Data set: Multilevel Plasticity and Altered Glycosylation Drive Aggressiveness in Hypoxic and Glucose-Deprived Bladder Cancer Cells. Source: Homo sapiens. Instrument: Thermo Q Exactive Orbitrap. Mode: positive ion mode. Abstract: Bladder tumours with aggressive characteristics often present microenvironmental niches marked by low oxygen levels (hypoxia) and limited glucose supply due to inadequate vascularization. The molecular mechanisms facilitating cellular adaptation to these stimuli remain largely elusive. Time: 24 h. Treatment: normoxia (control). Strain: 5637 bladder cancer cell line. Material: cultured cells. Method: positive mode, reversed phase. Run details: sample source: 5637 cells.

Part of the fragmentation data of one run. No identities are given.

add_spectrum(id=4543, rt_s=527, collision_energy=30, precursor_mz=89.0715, peak_list=[(72.0452, 100), (89.0716, 7)])

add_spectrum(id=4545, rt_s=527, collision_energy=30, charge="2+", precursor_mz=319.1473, peak_list=[(57.0708, 100), (297.0653, 29), (253.0748, 23), (186.0077, 22), (195.0128, 20), (92.6180, 19), (222.9924, 16), (179.0020, 16), (279.0544, 15), (131.0383, 10), (197.0123, 8), (165.0676, 7), (186.5092, 6), (160.9913, 6), (56.9658, 6), (431.9716, 5), (235.0649, 5), (605.7255, 5), (91.0551, 5), (483.5871, 5), (434.8589, 5), (226.2149, 4), (117.7193, 4), (368.1386, 4), (92.6231, 4), (217.5182, 4), (159.2142, 4), (168.6056, 4), (119.5433, 4), (130.0097, 4), (53.3923, 3), (75.4707, 3)])

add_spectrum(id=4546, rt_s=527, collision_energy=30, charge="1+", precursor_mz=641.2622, peak_list=[(297.0648, 100), (253.0747, 77), (235.0641, 57), (279.0547, 55), (179.0016, 36), (363.1132, 29), (381.1218, 27), (131.0385, 20), (160.9912, 20), (197.0127, 19), (271.0857, 15), (56.9656, 14), (222.9923, 12), (149.0488, 12), (431.9873, 5), (84.9603, 5), (564.2034, 4), (261.0433, 4), (165.0573, 3), (165.0696, 3), (253.7130, 3), (523.0931, 3), (404.1393, 3), (588.9817, 3), (217.0511, 3), (209.0951, 3), (98.0512, 3)])

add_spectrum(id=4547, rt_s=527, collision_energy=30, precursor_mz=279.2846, peak_list=[(149.0236, 100), (57.0708, 14), (150.0269, 7), (121.0287, 2)])

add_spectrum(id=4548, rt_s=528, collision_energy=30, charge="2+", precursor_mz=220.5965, peak_list=[(57.0708, 100), (297.0647, 63), (279.0544, 43), (222.9919, 27), (241.0030, 26), (205.1586, 24), (235.0651, 13), (121.0049, 12), (253.0752, 12), (431.9880, 12), (165.0676, 11), (130.0102, 9), (141.5174, 9), (179.0014, 8), (56.9657, 8), (132.5128, 8), (131.0381, 7), (341.3252, 7), (264.0179, 7), (165.0139, 7), (197.0282, 6), (271.2152, 6), (165.1154, 5), (143.8699, 5), (93.1920, 5), (76.9232, 4), (57.3707, 4)])

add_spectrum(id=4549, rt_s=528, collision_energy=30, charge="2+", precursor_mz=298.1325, peak_list=[(431.9651, 100), (165.0673, 86), (388.5431, 84), (396.6942, 79), (576.5198, 72), (147.6822, 69), (179.3149, 68), (174.6932, 67), (111.2994, 67), (69.0414, 67), (123.5166, 66), (57.0707, 66), (72.4048, 64), (59.5610, 59), (86.7478, 58), (61.2254, 57), (72.2891, 56), (100.5499, 54), (96.3432, 53), (58.0403, 48)])

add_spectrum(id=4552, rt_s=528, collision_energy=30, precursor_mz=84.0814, peak_list=[(60.1900, 100), (62.1158, 100), (56.1235, 95), (72.2170, 89), (63.0224, 84), (53.7318, 81)])

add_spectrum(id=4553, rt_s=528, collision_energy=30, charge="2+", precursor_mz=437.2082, peak_list=[(186.0076, 100), (195.0127, 82), (297.0636, 40), (279.0553, 37), (253.0748, 36), (149.0240, 32), (222.9921, 29), (235.0648, 23), (241.0026, 21), (177.0023, 18), (660.2934, 12), (179.0021, 11), (186.5088, 10), (409.1850, 10), (539.1976, 9), (660.1945, 7), (437.2129, 7), (131.0385, 7), (483.1340, 7), (431.9850, 6), (195.5146, 6), (149.0486, 6), (406.2935, 6), (371.0096, 6), (478.1291, 6), (165.0667, 5), (99.5885, 5), (134.4662, 5), (253.0509, 5), (204.9823, 5), (191.7249, 5), (173.2054, 4), (75.1544, 4), (61.7502, 4), (80.2074, 4), (61.0611, 4)])

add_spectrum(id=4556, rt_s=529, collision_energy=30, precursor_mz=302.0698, peak_list=[(253.0749, 100), (193.9762, 92), (96.0483, 92), (125.9837, 91), (225.7598, 85), (112.9677, 79), (280.1761, 73)])

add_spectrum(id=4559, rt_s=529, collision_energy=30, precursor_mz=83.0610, peak_list=[(55.0551, 100), (71.0299, 78), (83.0615, 30), (77.5162, 17), (53.6110, 16), (50.4282, 15)])

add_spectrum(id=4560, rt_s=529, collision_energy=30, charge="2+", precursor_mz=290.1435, peak_list=[(165.0646, 100), (427.5051, 75), (380.3455, 69), (387.0529, 64), (178.6964, 60), (102.2476, 59), (220.7133, 56), (57.0707, 55), (89.1197, 53), (85.0060, 53), (96.2965, 52), (72.0635, 50), (69.5814, 47)])

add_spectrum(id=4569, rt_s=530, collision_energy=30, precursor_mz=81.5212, peak_list=[(65.9943, 100), (79.0550, 65), (63.0073, 18), (56.9656, 13)])

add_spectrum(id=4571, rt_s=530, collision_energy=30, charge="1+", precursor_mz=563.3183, peak_list=[(285.1674, 100), (173.0422, 70), (155.0315, 57), (229.1053, 26), (303.1775, 17), (285.1954, 4), (95.0864, 3), (69.0707, 3), (165.0667, 3), (109.1015, 3), (284.1680, 3), (81.0704, 3), (57.0707, 2), (376.2341, 2), (311.7693, 2), (83.0865, 2), (386.3367, 2), (462.7978, 2), (211.7775, 2), (97.1020, 2), (66.9759, 2), (128.8286, 2), (72.8975, 2)])

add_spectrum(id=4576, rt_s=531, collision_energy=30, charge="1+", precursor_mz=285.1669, peak_list=[(173.0422, 100), (285.1676, 50), (155.0316, 40), (165.0606, 12), (170.9093, 10), (178.0604, 10), (229.1044, 9)])

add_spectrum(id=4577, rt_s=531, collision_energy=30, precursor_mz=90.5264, peak_list=[(73.0485, 100), (56.9657, 80), (72.0816, 59), (65.0395, 45), (80.9606, 8)])

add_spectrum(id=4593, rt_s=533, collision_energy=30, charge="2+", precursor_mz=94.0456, peak_list=[(71.0299, 100), (62.0246, 15), (80.0350, 13), (71.5307, 11), (59.5219, 8), (100.0249, 8), (82.5376, 8), (53.0394, 5), (82.0145, 3), (68.5273, 3), (58.9986, 2), (165.0588, 2), (50.5166, 2), (72.0289, 2), (163.5916, 2), (177.2346, 1), (112.4196, 1), (59.5245, 1)])

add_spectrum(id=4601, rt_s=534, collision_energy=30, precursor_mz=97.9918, peak_list=[(56.9656, 100), (57.0455, 19), (55.0550, 13)])

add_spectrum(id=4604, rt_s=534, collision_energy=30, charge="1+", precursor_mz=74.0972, peak_list=[(74.0972, 100), (67.9747, 1), (53.9779, 1), (72.0451, 1), (56.0503, 1), (61.0847, 1)])

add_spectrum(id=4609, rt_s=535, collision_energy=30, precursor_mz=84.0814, peak_list=[(53.0031, 100)])

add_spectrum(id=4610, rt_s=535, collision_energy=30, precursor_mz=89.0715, peak_list=[(72.0452, 100), (89.0715, 7)])

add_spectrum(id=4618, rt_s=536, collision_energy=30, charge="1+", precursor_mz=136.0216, peak_list=[(136.0217, 100), (109.0113, 2)])

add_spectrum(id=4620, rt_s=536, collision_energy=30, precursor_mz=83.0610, peak_list=[(83.0612, 100), (55.0551, 98), (58.3172, 17), (51.8435, 15)])

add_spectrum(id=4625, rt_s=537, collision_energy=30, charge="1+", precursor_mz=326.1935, peak_list=[(173.0423, 100), (98.9846, 91), (285.1672, 85), (155.0318, 62), (229.1044, 41), (303.1793, 14), (247.1156, 8), (165.0631, 8), (88.0220, 7), (60.9102, 7)])

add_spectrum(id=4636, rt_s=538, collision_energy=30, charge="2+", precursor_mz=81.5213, peak_list=[(65.9945, 100), (79.0549, 54), (92.6195, 46), (63.0073, 23), (56.9655, 15), (139.1216, 13), (64.3187, 12), (102.5411, 12), (106.0636, 12), (114.6298, 11), (56.0502, 11)])

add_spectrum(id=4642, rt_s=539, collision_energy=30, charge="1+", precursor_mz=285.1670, peak_list=[(173.0424, 100), (155.0316, 48), (165.0572, 21), (285.1662, 17), (229.1073, 15), (222.8865, 14), (57.0343, 11)])

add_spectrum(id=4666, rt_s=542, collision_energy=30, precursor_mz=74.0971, peak_list=[(74.0972, 100), (67.7210, 1)])

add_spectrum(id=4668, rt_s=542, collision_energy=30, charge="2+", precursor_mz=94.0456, peak_list=[(71.0299, 100), (71.5306, 12), (80.0350, 10), (62.0246, 10), (59.5219, 7), (72.0287, 6), (82.0144, 5), (53.0394, 4), (82.5377, 3), (100.0249, 2), (78.0344, 2), (132.9341, 2), (67.0550, 2), (165.0505, 2), (96.0450, 2), (77.2909, 1), (154.0727, 1), (50.5167, 1), (80.5360, 1), (53.2391, 1), (53.6280, 1), (56.9748, 1), (53.4272, 1)])

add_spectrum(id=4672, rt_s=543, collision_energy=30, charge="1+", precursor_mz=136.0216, peak_list=[(136.0217, 100), (109.0110, 2)])

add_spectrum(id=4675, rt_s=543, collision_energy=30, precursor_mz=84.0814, peak_list=[(53.0031, 100), (84.0815, 69), (55.0551, 62), (60.9762, 61), (58.9949, 52)])

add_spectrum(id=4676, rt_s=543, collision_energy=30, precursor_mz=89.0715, peak_list=[(72.0452, 100), (89.0716, 7)])

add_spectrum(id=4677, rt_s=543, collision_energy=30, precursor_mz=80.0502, peak_list=[(80.0502, 100), (63.9986, 10), (61.0115, 2), (53.0394, 2), (65.0019, 1)])

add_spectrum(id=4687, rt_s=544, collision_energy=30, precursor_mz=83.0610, peak_list=[(55.0551, 100), (83.0612, 89), (71.0296, 34), (57.0477, 17)])

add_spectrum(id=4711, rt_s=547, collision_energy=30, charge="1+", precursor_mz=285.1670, peak_list=[(173.0424, 100), (165.0536, 37), (155.0314, 32), (285.1680, 22), (122.0881, 19), (139.9078, 18)])

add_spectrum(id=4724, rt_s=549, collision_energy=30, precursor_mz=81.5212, peak_list=[(65.9944, 100), (79.0551, 46), (63.0075, 15)])

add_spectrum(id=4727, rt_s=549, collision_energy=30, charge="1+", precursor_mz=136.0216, peak_list=[(136.0218, 100), (109.0114, 1)])

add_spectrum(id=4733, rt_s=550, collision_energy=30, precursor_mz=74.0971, peak_list=[(74.0972, 100), (64.9643, 1)])

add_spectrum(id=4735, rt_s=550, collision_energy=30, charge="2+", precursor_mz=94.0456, peak_list=[(71.0299, 100), (53.0395, 15), (71.5304, 12), (62.0246, 12), (80.0350, 11), (59.5220, 10), (82.0144, 6), (165.0521, 5), (100.0246, 3), (163.2854, 3), (113.6892, 3), (58.9986, 2), (161.3349, 2), (100.1143, 2), (67.2252, 2), (62.8690, 2), (62.4553, 2), (76.6504, 2)])

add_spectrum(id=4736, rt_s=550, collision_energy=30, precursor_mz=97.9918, peak_list=[(57.0457, 100), (56.9657, 95), (74.9985, 66)])

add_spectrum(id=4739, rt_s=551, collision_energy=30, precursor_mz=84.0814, peak_list=[(53.0032, 100), (67.0829, 99), (84.0815, 97), (58.0719, 72)])

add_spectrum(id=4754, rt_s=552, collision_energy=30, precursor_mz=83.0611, peak_list=[(55.0551, 100), (83.0614, 37)])
